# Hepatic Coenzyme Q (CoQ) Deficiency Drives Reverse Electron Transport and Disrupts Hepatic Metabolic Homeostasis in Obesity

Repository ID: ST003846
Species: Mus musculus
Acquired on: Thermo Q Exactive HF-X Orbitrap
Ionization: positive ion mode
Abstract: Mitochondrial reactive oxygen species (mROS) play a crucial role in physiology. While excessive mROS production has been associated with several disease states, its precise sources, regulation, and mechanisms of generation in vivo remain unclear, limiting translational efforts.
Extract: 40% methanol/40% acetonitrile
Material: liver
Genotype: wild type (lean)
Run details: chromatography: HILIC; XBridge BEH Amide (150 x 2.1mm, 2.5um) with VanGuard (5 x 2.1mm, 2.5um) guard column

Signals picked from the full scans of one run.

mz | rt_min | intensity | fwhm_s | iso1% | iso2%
308.886 | 12.26 | 2.2e4 | 166 | - | -
280.188 | 12.31 | 1.8e4 | 27 | - | -
194.118 | 12.33 | 1.3e5 | 9 | - | -
374.858 | 12.35 | 2.1e4 | 133 | - | -
350.897 | 12.38 | 2.9e4 | 154 | - | -
168.150 | 12.38 | 1.6e4 | 187 | - | -
124.087 | 12.43 | 6.5e4 | 40 | - | -
279.686 | 12.43 | 6.2e4 | 24 | - | -
257.100 | 12.43 | 2.9e4 | 303 | - | -
133.080 | 12.43 | 1.5e4 | 52 | - | -
393.209 | 12.45 | 1.7e4 | 44 | - | -
175.985 | 12.45 | 1.6e4 | 97 | - | -
195.073 | 12.50 | 1.9e4 | 317 | - | -
293.103 | 12.50 | 1.8e4 | 150 | - | -
194.118 | 12.52 | 1.6e5 | 11 | - | -
200.997 | 12.52 | 3.0e4 | 100 | - | -
346.233 | 12.52 | 1.7e4 | 155 | - | -
174.124 | 12.55 | 6.8e4 | 14 | - | -
286.943 | 12.55 | 4.7e4 | 161 | - | -
320.918 | 12.55 | 3.7e4 | 65 | - | -
123.092 | 12.55 | 3.4e4 | 741 | - | -
197.130 | 12.55 | 2.0e4 | 177 | - | -
256.964 | 12.55 | 1.5e4 | 18 | - | -
484.277 | 12.57 | 6.2e4 | 11 | 26 | -
240.181 | 12.57 | 2.2e4 | 61 | - | -
196.154 | 12.57 | 1.8e4 | 12 | - | -
241.156 | 12.57 | 1.8e4 | 26 | - | -
153.074 | 12.57 | 1.5e4 | 148 | - | -
155.079 | 12.59 | 1.5e5 | 16 | - | -
70.066 | 12.59 | 1.0e5 | 21 | - | -
157.975 | 12.59 | 4.6e4 | 48 | - | -
195.018 | 12.59 | 1.8e4 | 76 | - | -
102.969 | 12.59 | 1.7e4 | 125 | - | -
177.061 | 12.61 | 4.0e4 | 12 | - | -
144.951 | 12.61 | 2.3e4 | 10 | - | -
253.047 | 12.61 | 2.3e4 | 11 | - | -
298.936 | 12.61 | 1.6e4 | 31 | - | -
214.954 | 12.61 | 1.5e4 | 26 | - | -
140.999 | 12.64 | 1.6e4 | 29 | - | -
118.123 | 12.64 | 1.6e4 | 55 | - | -
